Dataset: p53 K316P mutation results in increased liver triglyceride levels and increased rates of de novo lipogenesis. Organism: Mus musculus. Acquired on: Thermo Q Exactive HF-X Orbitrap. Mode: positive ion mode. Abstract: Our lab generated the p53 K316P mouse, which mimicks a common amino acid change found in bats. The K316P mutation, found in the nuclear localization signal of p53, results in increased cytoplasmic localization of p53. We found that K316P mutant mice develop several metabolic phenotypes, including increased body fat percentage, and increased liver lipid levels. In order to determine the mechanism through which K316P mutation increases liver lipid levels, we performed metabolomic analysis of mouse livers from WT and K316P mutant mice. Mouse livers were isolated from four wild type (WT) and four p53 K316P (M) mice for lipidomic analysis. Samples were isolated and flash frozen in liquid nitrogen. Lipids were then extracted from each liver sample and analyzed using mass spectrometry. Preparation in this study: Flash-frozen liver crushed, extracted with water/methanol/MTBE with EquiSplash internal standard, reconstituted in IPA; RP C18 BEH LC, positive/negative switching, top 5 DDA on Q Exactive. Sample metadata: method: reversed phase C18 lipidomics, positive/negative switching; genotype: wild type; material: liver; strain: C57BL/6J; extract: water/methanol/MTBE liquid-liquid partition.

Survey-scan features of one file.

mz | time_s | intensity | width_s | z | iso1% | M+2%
594.4497 | 477 | 1.6e6 | 9 | 1 | 33 | -
606.4765 | 477 | 1.4e6 | 10 | 1 | 42 | -
774.5639 | 478 | 2.1e6 | 23 | 1 | 63 | -
566.4549 | 478 | 1.5e6 | 9 | 1 | 27 | -
702.5064 | 480 | 1.7e6 | 10 | 1 | 52 | 16
337.2736 | 481 | 5.4e6 | 10 | 1 | 24 | -
800.5206 | 481 | 3.7e6 | 9 | - | - | -
793.4990 | 481 | 2.1e6 | 10 | 1 | 44 | -
815.4811 | 481 | 1.1e6 | 10 | - | - | -
816.4889 | 481 | 9.3e5 | 9 | - | - | -
771.5165 | 481 | 8.5e5 | 9 | - | - | -
772.5508 | 481 | 7.1e5 | 22 | 1 | 51 | -
788.5475 | 481 | 6.7e5 | 7 | - | - | -
574.4807 | 483 | 1.2e7 | 13 | 1 | 34 | 7
534.4884 | 483 | 6.7e6 | 10 | 1 | 37 | 8
590.4544 | 483 | 1.8e6 | 10 | 1 | 41 | -
878.4960 | 483 | 5.5e5 | 10 | 1 | 50 | -
856.5128 | 484 | 1.8e6 | 13 | 1 | 56 | 19
671.5037 | 484 | 1.1e6 | 10 | 1 | 47 | -
850.5357 | 486 | 6.9e6 | 15 | 1 | 53 | -
867.5127 | 486 | 8.7e5 | 16 | 1 | 47 | -
800.5792 | 487 | 2.4e6 | 9 | 1 | 48 | -
430.3800 | 487 | 2.3e6 | 7 | 1 | 28 | -
810.5071 | 487 | 1.4e6 | 10 | 1 | 63 | 21
429.3729 | 487 | 1.4e6 | 9 | - | - | -
767.5410 | 487 | 1.1e6 | 10 | - | - | -
469.3291 | 487 | 1.0e6 | 48 | - | - | -
389.3051 | 487 | 6.6e5 | 9 | - | - | -
752.5224 | 489 | 4.0e6 | 13 | 1 | 41 | -
512.4675 | 489 | 9.8e5 | 9 | 1 | 28 | -
469.3656 | 489 | 7.8e5 | 7 | - | - | -
791.7130 | 489 | 6.3e5 | 10 | - | - | -
725.5305 | 489 | 6.0e5 | 6 | 1 | 47 | -
754.6433 | 490 | 3.0e6 | 12 | 1 | 50 | 15
826.5921 | 490 | 8.1e5 | 10 | - | - | -
600.4957 | 493 | 6.4e6 | 23 | 1 | 32 | -
616.4684 | 493 | 9.3e5 | 20 | 1 | 30 | -
802.5382 | 495 | 8.8e6 | 42 | 1 | 51 | -
1210.8125 | 495 | 1.9e6 | 10 | 1 | 88 | 29
796.5488 | 495 | 1.0e6 | 10 | - | - | -
760.4916 | 495 | 9.4e5 | 33 | 1 | 56 | -
1231.7432 | 495 | 9.0e5 | 7 | 1 | 66 | 43
824.5211 | 495 | 8.6e5 | 13 | 1 | 55 | -
387.2894 | 495 | 8.0e5 | 16 | - | - | -
363.2891 | 495 | 5.6e5 | 9 | - | - | -
878.5687 | 496 | 2.9e7 | 9 | 1 | 57 | 16
798.5635 | 496 | 4.5e6 | 9 | 1 | 53 | -
900.5507 | 496 | 2.9e6 | 9 | 1 | 53 | 22
820.5482 | 496 | 1.5e6 | 10 | - | - | -
1215.7697 | 496 | 6.7e5 | 9 | 1 | 109 | -
782.5679 | 496 | 6.0e5 | 9 | - | - | -
618.5074 | 497 | 2.9e6 | 17 | 1 | 43 | -
562.4813 | 497 | 1.5e6 | 10 | 1 | 36 | -
620.4919 | 497 | 1.2e6 | 13 | - | - | -
802.5905 | 497 | 6.8e5 | 26 | 1 | 39 | -
911.6161 | 499 | 1.7e6 | 6 | 1 | 52 | -
522.4879 | 499 | 1.0e6 | 10 | - | - | -
859.4862 | 499 | 8.2e5 | 7 | - | - | -
599.4266 | 499 | 7.1e5 | 7 | 1 | 26 | -
759.5707 | 499 | 5.6e5 | 9 | - | - | -
786.5061 | 500 | 2.5e7 | 9 | 1 | 50 | 16
645.4872 | 500 | 1.2e7 | 7 | 1 | 41 | 19
816.5523 | 500 | 8.9e6 | 7 | 1 | 63 | 13
385.2734 | 500 | 7.1e6 | 7 | 1 | 22 | -
339.2891 | 500 | 7.0e6 | 9 | 1 | 22 | -
808.4878 | 500 | 4.0e6 | 9 | 1 | 51 | -
821.5309 | 500 | 3.1e6 | 9 | 1 | 35 | -
838.5609 | 500 | 2.6e6 | 9 | 1 | 43 | 20
865.4964 | 500 | 2.2e6 | 9 | 1 | 54 | -
916.7557 | 500 | 1.8e6 | 26 | 1 | 56 | -
830.4713 | 500 | 1.5e6 | 9 | 1 | 52 | -
606.5197 | 500 | 1.5e6 | 7 | 1 | 42 | -
858.7551 | 500 | 1.0e6 | 13 | 1 | 52 | -
649.5172 | 500 | 8.6e5 | 10 | - | - | -
576.4652 | 500 | 7.5e5 | 10 | - | - | -
853.5548 | 500 | 7.5e5 | 12 | - | - | -
824.4635 | 500 | 6.8e5 | 10 | - | - | -
913.7606 | 500 | 6.1e5 | 39 | - | - | -
268.1823 | 500 | 5.8e5 | 13 | - | - | -
915.7414 | 500 | 5.8e5 | 19 | - | - | -
842.5089 | 502 | 1.3e7 | 7 | 1 | 78 | 40
767.4609 | 502 | 3.4e6 | 9 | 1 | 55 | -
832.5129 | 502 | 3.3e6 | 12 | 1 | 51 | 18
560.5034 | 502 | 3.2e6 | 27 | 1 | 42 | -
792.4921 | 502 | 2.7e6 | 18 | - | - | -
911.5116 | 502 | 1.7e6 | 7 | 1 | 49 | -
824.5773 | 502 | 1.6e6 | 13 | 1 | 62 | -
703.5080 | 502 | 1.2e6 | 7 | - | - | -
365.2774 | 502 | 9.9e5 | 22 | - | - | -
810.5615 | 502 | 9.9e5 | 10 | - | - | -
904.4784 | 502 | 9.9e5 | 7 | - | - | -
905.5148 | 502 | 8.2e5 | 9 | - | - | -
783.4354 | 502 | 7.9e5 | 7 | - | - | -
855.4992 | 502 | 7.5e5 | 7 | - | - | -
864.5751 | 502 | 7.2e5 | 10 | - | - | -
848.5804 | 502 | 6.9e5 | 10 | - | - | -
421.3785 | 502 | 6.8e5 | 6 | - | - | -
741.6322 | 502 | 6.7e5 | 9 | - | - | -
883.5291 | 502 | 6.3e5 | 9 | - | - | -
1136.8593 | 502 | 6.0e5 | 10 | - | - | -
512.4163 | 502 | 5.7e5 | 103 | - | - | -
561.5341 | 502 | 5.7e5 | 16 | - | - | -
776.5197 | 503 | 1.5e7 | 14 | 1 | 43 | -
1608.1021 | 503 | 5.9e6 | 7 | 1 | 107 | 63
355.2839 | 503 | 1.4e6 | 28 | 1 | 22 | -
702.5060 | 503 | 1.3e6 | 7 | - | - | -
884.4917 | 503 | 1.2e6 | 9 | 1 | 43 | 54
365.1055 | 503 | 9.3e5 | 84 | - | - | -
854.4960 | 503 | 7.6e5 | 9 | - | - | -
284.3312 | 503 | 7.3e5 | 146 | - | - | -
850.2520 | 503 | 6.5e5 | 7 | - | - | -
371.3267 | 503 | 5.6e5 | 15 | - | - | -
428.2844 | 505 | 2.1e6 | 224 | - | - | -
564.6077 | 505 | 7.5e5 | 22 | - | - | -
602.5113 | 506 | 8.2e6 | 7 | 1 | 40 | -
521.3813 | 506 | 2.2e6 | 20 | 1 | 34 | -
790.5388 | 506 | 1.3e6 | 9 | - | - | -
528.4987 | 506 | 1.1e6 | 13 | - | - | -
516.4256 | 506 | 1.0e6 | 16 | - | - | -
728.5224 | 508 | 1.4e7 | 9 | 1 | 42 | 9
736.4903 | 508 | 3.7e6 | 7 | - | - | -
595.4724 | 508 | 2.2e6 | 7 | 1 | 45 | -
563.5220 | 508 | 2.1e6 | 9 | - | - | -
588.4963 | 508 | 1.9e6 | 21 | - | - | -
750.5050 | 508 | 1.9e6 | 6 | 1 | 36 | -
702.5458 | 508 | 9.5e5 | 6 | - | - | -
608.4648 | 509 | 1.8e7 | 7 | 1 | 34 | -
695.5030 | 509 | 1.5e6 | 6 | - | - | -
716.5213 | 509 | 1.4e6 | 6 | - | - | -
800.5204 | 510 | 1.6e7 | 8 | 1 | 44 | -
892.5248 | 510 | 8.2e6 | 8 | 1 | 68 | -
836.5236 | 510 | 5.6e6 | 7 | 1 | 44 | -
816.4951 | 510 | 4.3e6 | 7 | - | - | -
822.5652 | 510 | 2.6e6 | 10 | - | - | -
548.5040 | 510 | 2.2e6 | 12 | - | - | -
887.5134 | 510 | 2.1e6 | 11 | 1 | 61 | -
794.5311 | 510 | 1.8e6 | 6 | - | - | -
1202.8599 | 510 | 1.4e6 | 71 | - | - | -
296.2945 | 510 | 1.4e6 | 27 | - | - | -
818.5096 | 512 | 2.6e7 | 10 | 1 | 61 | 18
1582.0832 | 512 | 1.8e7 | 7 | 1 | 100 | -
1558.0851 | 512 | 1.8e7 | 7 | 1 | 116 | -
772.5493 | 512 | 1.3e7 | 8 | 1 | 59 | 18
1534.0852 | 512 | 1.1e7 | 7 | 1 | 94 | 49
599.5035 | 512 | 7.9e6 | 17 | - | - | -
1656.1000 | 512 | 6.4e6 | 7 | 1 | 90 | -
1632.0963 | 512 | 4.8e6 | 8 | 1 | 129 | -
798.5634 | 512 | 3.9e6 | 12 | - | - | -
1580.0662 | 512 | 3.9e6 | 6 | 1 | 58 | -
573.4875 | 512 | 3.1e6 | 24 | - | - | -
361.2735 | 512 | 3.0e6 | 7 | - | - | -
1556.0698 | 512 | 2.5e6 | 7 | 1 | 108 | -
786.5604 | 512 | 2.3e6 | 7 | - | - | -
808.5152 | 512 | 1.8e6 | 14 | - | - | -
759.4371 | 512 | 1.3e6 | 11 | - | - | -
1658.1148 | 513 | 1.5e7 | 7 | 1 | 84 | 61
743.4630 | 513 | 6.9e6 | 10 | 1 | 42 | -
812.5237 | 513 | 4.3e6 | 8 | - | - | -
218.6969 | 513 | 4.3e6 | 7 | - | - | -
1599.0656 | 513 | 2.8e6 | 6 | - | - | -
518.3241 | 513 | 1.3e6 | 7 | - | - | -
1606.0832 | 515 | 1.2e7 | 7 | 1 | 86 | -
880.5837 | 515 | 1.1e7 | 8 | 1 | 77 | 25
808.5658 | 515 | 5.8e6 | 11 | - | - | -
1543.0568 | 515 | 3.2e6 | 6 | - | - | -
1624.0644 | 515 | 2.0e6 | 7 | 1 | 99 | -
1185.8428 | 515 | 2.0e6 | 138 | - | - | -
1596.0945 | 515 | 1.8e6 | 6 | - | - | -
842.5092 | 516 | 2.2e7 | 8 | 1 | 56 | 24
1630.0838 | 516 | 4.4e6 | 8 | 1 | 143 | -
894.5233 | 516 | 2.8e6 | 12 | 1 | 55 | -
783.4349 | 516 | 1.7e6 | 6 | - | - | -
792.5534 | 517 | 1.8e7 | 8 | 1 | 56 | 13
767.4606 | 517 | 5.0e6 | 10 | 1 | 56 | -
785.4906 | 517 | 2.5e6 | 6 | - | - | -
788.5211 | 517 | 2.3e6 | 6 | - | - | -
752.5214 | 517 | 1.9e6 | 14 | - | - | -
766.5376 | 519 | 7.8e6 | 10 | 1 | 52 | -
340.3573 | 519 | 1.8e6 | 15 | - | - | -
569.3633 | 520 | 2.1e7 | 7 | 1 | 40 | 15
602.5115 | 520 | 1.6e7 | 10 | 1 | 37 | -
1083.7903 | 520 | 1.4e7 | 5 | 1 | 71 | 27
618.5122 | 520 | 7.7e6 | 7 | 1 | 37 | -
632.5277 | 520 | 7.6e6 | 7 | 1 | 47 | -
345.2090 | 520 | 3.3e6 | 7 | - | - | -
575.4450 | 520 | 2.6e6 | 5 | - | - | -
429.3726 | 520 | 1.1e6 | 5 | - | - | -
850.5949 | 521 | 2.9e6 | 25 | - | - | -
618.4852 | 521 | 2.1e6 | 8 | - | - | -
562.5191 | 523 | 1.3e7 | 8 | - | - | -
339.2893 | 523 | 6.5e6 | 8 | 1 | 24 | -
337.2734 | 523 | 5.9e6 | 8 | - | - | -
1625.0776 | 523 | 2.6e6 | 8 | - | - | -
580.5301 | 523 | 2.3e6 | 15 | - | - | -
937.5307 | 523 | 2.2e6 | 8 | - | - | -
836.5779 | 523 | 1.9e6 | 10 | - | - | -
536.5043 | 523 | 1.3e6 | 11 | - | - | -
1634.1169 | 524 | 2.3e7 | 8 | 1 | 103 | 80
569.3850 | 524 | 1.3e7 | 8 | 1 | 29 | -
793.4770 | 524 | 8.5e6 | 8 | 1 | 57 | -
585.3580 | 524 | 5.3e6 | 8 | - | - | -
826.5963 | 524 | 4.8e6 | 8 | 1 | 56 | -
218.6961 | 524 | 4.1e6 | 8 | - | - | -
920.5383 | 524 | 3.1e6 | 7 | - | - | -
830.1288 | 524 | 2.9e6 | 7 | - | - | -
879.7422 | 524 | 2.5e6 | 19 | - | - | -
326.3778 | 524 | 1.3e6 | 19 | - | - | -
812.5215 | 526 | 2.6e7 | 7 | 1 | 62 | 21
1682.1150 | 526 | 1.7e7 | 7 | 1 | 119 | 67
564.4292 | 526 | 1.4e7 | 7 | 1 | 41 | -
675.5427 | 526 | 1.4e7 | 8 | 1 | 42 | -
1568.0688 | 526 | 1.2e7 | 7 | 1 | 86 | -
671.5038 | 526 | 1.0e7 | 8 | 1 | 59 | 16
736.4923 | 526 | 6.9e6 | 10 | 1 | 33 | -
1642.0805 | 526 | 5.6e6 | 6 | - | - | -
547.4020 | 526 | 5.0e6 | 7 | - | - | -
1598.1160 | 526 | 4.3e6 | 7 | 1 | 119 | -
883.5343 | 526 | 3.4e6 | 7 | - | - | -
1590.0475 | 526 | 3.1e6 | 8 | 1 | 146 | -
595.4721 | 526 | 2.4e6 | 7 | - | - | -
1092.7650 | 526 | 1.7e6 | 39 | - | - | -
597.4874 | 527 | 2.6e7 | 8 | 1 | 38 | -
1592.0691 | 527 | 1.9e7 | 7 | 1 | 106 | 56
704.5209 | 527 | 1.0e7 | 10 | 1 | 42 | -
822.5625 | 527 | 2.5e6 | 11 | - | - | -
792.4934 | 527 | 2.4e6 | 5 | - | - | -
1524.0044 | 528 | 1.2e7 | 10 | 1 | 101 | 62
776.5198 | 528 | 1.2e7 | 8 | - | - | -
1614.0399 | 528 | 8.0e6 | 5 | 1 | 102 | 77
728.5221 | 528 | 6.1e6 | 8 | - | - | -
760.4871 | 528 | 4.9e6 | 8 | - | - | -
1500.0066 | 528 | 4.1e6 | 5 | 1 | 114 | -
800.4613 | 528 | 2.5e6 | 8 | - | - | -
838.5387 | 528 | 1.8e6 | 7 | - | - | -
809.4515 | 528 | 1.5e6 | 12 | - | - | -
784.4873 | 530 | 2.0e7 | 8 | 1 | 53 | 12
1542.0531 | 530 | 1.7e7 | 7 | 1 | 90 | -
1534.0849 | 530 | 1.2e7 | 11 | 1 | 69 | -
1632.0973 | 530 | 6.0e6 | 11 | 1 | 97 | -
388.3938 | 530 | 1.5e6 | 259 | - | - | -
429.3729 | 530 | 9.4e5 | 7 | - | - | -
743.4614 | 531 | 7.6e6 | 8 | 1 | 45 | -
1564.0208 | 531 | 5.3e6 | 5 | 1 | 139 | -
1482.1085 | 531 | 4.4e6 | 5 | - | - | -
681.4720 | 531 | 2.8e6 | 6 | - | - | -
906.5990 | 531 | 2.6e6 | 5 | - | - | -
268.2635 | 531 | 1.6e6 | 8 | - | - | -
355.2839 | 531 | 1.6e6 | 11 | - | - | -
1584.1008 | 532 | 3.0e7 | 12 | - | - | -
818.5095 | 532 | 2.6e7 | 8 | 1 | 46 | 20
774.5646 | 532 | 2.3e7 | 7 | 1 | 47 | 11
723.5414 | 532 | 1.3e7 | 7 | 1 | 40 | -
1582.0829 | 532 | 5.5e6 | 6 | 1 | 146 | -
1609.1055 | 532 | 5.5e6 | 8 | - | - | -
1607.0882 | 532 | 3.8e6 | 4 | - | - | -
873.7731 | 532 | 2.0e6 | 8 | - | - | -
1588.0207 | 532 | 1.7e6 | 6 | - | - | -
664.4669 | 532 | 1.2e6 | 6 | - | - | -
842.5106 | 534 | 8.8e6 | 7 | 1 | 52 | -
790.5747 | 534 | 4.0e6 | 7 | - | - | -
816.5517 | 534 | 3.8e6 | 6 | 1 | 37 | -
796.5486 | 534 | 3.4e6 | 6 | 1 | 66 | -
767.4619 | 534 | 2.8e6 | 7 | - | - | -
800.5792 | 534 | 2.5e6 | 6 | - | - | -
242.2842 | 535 | 2.5e7 | 478 | - | - | -
742.5381 | 535 | 2.2e7 | 7 | 1 | 51 | -
1510.0851 | 535 | 1.7e7 | 7 | 1 | 94 | -
602.5119 | 535 | 1.2e7 | 8 | 1 | 40 | -
878.5658 | 535 | 9.1e6 | 8 | 1 | 54 | -
1194.8187 | 535 | 8.7e6 | 8 | 1 | 95 | -
768.4952 | 535 | 7.4e6 | 7 | - | - | -
835.6040 | 535 | 3.8e6 | 5 | - | - | -
798.5632 | 535 | 3.2e6 | 5 | - | - | -
576.4988 | 535 | 1.7e6 | 6 | - | - | -
814.5354 | 537 | 1.1e7 | 5 | - | - | -
808.5121 | 538 | 2.6e7 | 13 | 1 | 57 | 63
844.5240 | 538 | 1.8e7 | 11 | 1 | 51 | 21
1637.1399 | 538 | 1.5e7 | 8 | - | - | -
1576.0360 | 538 | 1.2e7 | 5 | 1 | 95 | 55
1618.0737 | 538 | 5.6e6 | 10 | - | - | -
1616.0573 | 538 | 5.4e6 | 4 | - | - | -
1570.0780 | 538 | 5.0e6 | 5 | - | - | -
769.4769 | 538 | 3.8e6 | 9 | - | - | -
1486.0844 | 539 | 2.1e7 | 7 | 1 | 99 | 47
1548.1011 | 539 | 1.5e7 | 7 | 1 | 104 | -
1647.0491 | 539 | 5.7e6 | 9 | - | - | -
313.2734 | 539 | 3.5e6 | 12 | - | - | -
859.5317 | 541 | 1.9e7 | 8 | 1 | 44 | -
876.5570 | 541 | 1.6e7 | 8 | 1 | 41 | -
1624.1329 | 541 | 1.2e7 | 7 | 1 | 88 | 64
1665.0920 | 541 | 1.1e7 | 7 | 1 | 84 | -
218.6928 | 541 | 7.1e6 | 4 | - | - | -
1687.0785 | 541 | 4.3e6 | 7 | - | - | -
834.5290 | 541 | 3.8e6 | 15 | - | - | -
1589.5804 | 541 | 3.3e6 | 11 | - | - | -
1638.1528 | 542 | 1.7e7 | 8 | 1 | 83 | 48
1574.1161 | 542 | 9.7e6 | 9 | 1 | 80 | -
881.5138 | 542 | 5.2e6 | 11 | - | - | -
902.5750 | 543 | 1.1e7 | 7 | 1 | 45 | -
1544.0687 | 544 | 1.6e7 | 13 | 1 | 103 | -
1494.0550 | 544 | 1.6e7 | 7 | 1 | 106 | -
885.5469 | 544 | 1.3e7 | 8 | 1 | 48 | -
218.6890 | 544 | 8.5e6 | 9 | - | - | -
1518.0521 | 546 | 2.4e7 | 5 | 1 | 79 | -
621.4870 | 546 | 2.4e7 | 7 | 1 | 61 | -
794.5091 | 546 | 1.0e7 | 7 | 1 | 69 | -
1543.0529 | 546 | 5.6e6 | 5 | - | - | -
883.6050 | 546 | 5.6e6 | 9 | - | - | -
755.5419 | 546 | 3.7e6 | 5 | - | - | -
814.5754 | 547 | 3.2e6 | 5 | - | - | -
844.5870 | 549 | 8.2e6 | 7 | - | - | -
826.5932 | 549 | 3.5e6 | 8 | - | - | -
1591.5909 | 550 | 1.8e7 | 4 | - | - | -
814.5375 | 550 | 1.5e7 | 9 | 1 | 53 | -
882.6008 | 550 | 1.1e7 | 12 | - | - | -
874.7862 | 550 | 8.2e6 | 8 | - | - | -
1578.5872 | 550 | 7.9e6 | 5 | - | - | -
852.5586 | 550 | 6.4e6 | 5 | - | - | -
673.5192 | 550 | 6.0e6 | 5 | - | - | -
835.5325 | 550 | 5.6e6 | 11 | 1 | 72 | -
502.3291 | 550 | 3.6e6 | 23 | - | - | -
873.7712 | 550 | 3.5e6 | 9 | - | - | -
1596.0989 | 551 | 6.2e6 | 9 | 1 | 78 | -
520.3400 | 551 | 5.2e6 | 8 | - | - | -
750.5067 | 552 | 2.7e7 | 8 | 1 | 53 | 16
820.5249 | 552 | 1.8e7 | 12 | 1 | 47 | 21
609.4875 | 552 | 1.3e7 | 7 | 1 | 39 | -
218.6848 | 552 | 7.6e6 | 9 | - | - | -
745.4772 | 552 | 4.9e6 | 11 | - | - | -
721.5851 | 554 | 9.8e6 | 7 | 1 | 48 | -
1471.1297 | 554 | 8.1e6 | 5 | 1 | 78 | -
854.5662 | 554 | 8.0e6 | 13 | 1 | 56 | -
782.9717 | 554 | 4.4e6 | 11 | - | - | -
1528.0363 | 555 | 2.6e7 | 5 | 1 | 86 | 54
784.5145 | 555 | 2.6e7 | 8 | 1 | 46 | 79
790.5359 | 555 | 2.3e7 | 7 | 1 | 52 | -
1478.0209 | 555 | 1.4e7 | 7 | 1 | 88 | 40
816.5902 | 555 | 1.2e7 | 8 | 1 | 63 | -
1524.1022 | 555 | 1.1e7 | 7 | 1 | 112 | 53
718.5370 | 555 | 1.1e7 | 8 | 1 | 37 | -
635.5038 | 555 | 8.6e6 | 7 | 1 | 59 | -
1496.0636 | 555 | 8.4e6 | 19 | 1 | 102 | -
1532.0693 | 555 | 8.2e6 | 9 | 1 | 101 | -
649.5184 | 555 | 7.7e6 | 9 | 1 | 48 | -
1568.0543 | 555 | 7.0e6 | 5 | 1 | 132 | -
810.5264 | 555 | 6.6e6 | 9 | - | - | -
1558.0857 | 555 | 5.2e6 | 15 | 1 | 109 | -
1555.0582 | 555 | 4.7e6 | 5 | - | - | -
802.4775 | 555 | 3.5e6 | 5 | - | - | -
858.6007 | 556 | 2.6e7 | 8 | 1 | 60 | -
776.5216 | 556 | 1.8e7 | 8 | 1 | 52 | -
1576.1345 | 556 | 1.7e7 | 9 | 1 | 96 | 45
1520.0693 | 556 | 1.5e7 | 11 | 1 | 100 | 55
736.4884 | 556 | 6.8e6 | 7 | - | - | -
822.5984 | 556 | 4.7e6 | 5 | - | - | -
337.2732 | 556 | 3.6e6 | 8 | - | - | -
240.2319 | 556 | 3.4e6 | 11 | - | - | -
1185.8427 | 556 | 2.3e6 | 7 | - | - | -
1502.0208 | 558 | 1.2e7 | 7 | 1 | 92 | 49
816.5509 | 558 | 1.1e7 | 4 | - | - | -
1090.7604 | 558 | 5.2e6 | 19 | - | - | -
243.2876 | 558 | 5.0e6 | 306 | - | - | -
1511.0306 | 558 | 4.5e6 | 5 | - | - | -
1542.0404 | 558 | 4.2e6 | 7 | - | - | -
313.2736 | 558 | 3.7e6 | 5 | - | - | -
1516.0280 | 558 | 2.6e6 | 5 | - | - | -
338.3415 | 558 | 2.3e6 | 5 | - | - | -
339.2895 | 559 | 4.7e6 | 5 | - | - | -
811.5329 | 559 | 3.1e6 | 8 | - | - | -
1544.0676 | 561 | 1.3e7 | 8 | 1 | 97 | -
1592.1580 | 561 | 7.1e6 | 5 | - | - | -
1602.1477 | 561 | 7.1e6 | 5 | - | - | -
845.5295 | 561 | 6.3e6 | 4 | - | - | -
1501.1050 | 561 | 5.6e6 | 5 | - | - | -
1570.0861 | 562 | 2.0e7 | 8 | - | - | -
1572.1011 | 562 | 1.1e7 | 7 | - | - | -
218.6870 | 563 | 1.1e7 | 5 | - | - | -
800.6742 | 564 | 4.7e6 | 9 | - | - | -
201.7667 | 564 | 4.5e6 | 9 | - | - | -
613.5193 | 567 | 4.3e6 | 9 | - | - | -
1640.5967 | 568 | 1.1e7 | 10 | - | - | -
870.5406 | 570 | 2.0e7 | 5 | 1 | 40 | -
1636.6264 | 570 | 1.8e7 | 5 | 2 | 165 | -
1624.6225 | 570 | 1.7e7 | 5 | 2 | 128 | -
1660.1288 | 570 | 1.7e7 | 5 | 1 | 153 | -
218.6827 | 570 | 1.3e7 | 10 | - | - | -
1652.6025 | 570 | 1.2e7 | 5 | 2 | 121 | -
1623.1180 | 570 | 1.0e7 | 9 | - | - | -
1635.6107 | 570 | 6.1e6 | 5 | - | - | -
369.3516 | 570 | 4.5e6 | 6 | - | - | -
780.5521 | 571 | 2.8e7 | 8 | 1 | 47 | -
752.5213 | 571 | 2.1e7 | 6 | - | - | -
769.4752 | 571 | 1.7e7 | 5 | - | - | -
742.5298 | 571 | 7.5e6 | 14 | - | - | -
602.5217 | 571 | 4.1e6 | 5 | - | - | -
814.5349 | 572 | 2.9e7 | 5 | - | - | -
1624.1265 | 572 | 2.2e7 | 8 | 1 | 102 | 54
1691.1827 | 572 | 1.1e7 | 5 | - | - | -
810.5284 | 572 | 7.9e6 | 6 | - | - | -
884.6171 | 572 | 7.2e6 | 5 | 1 | 79 | -
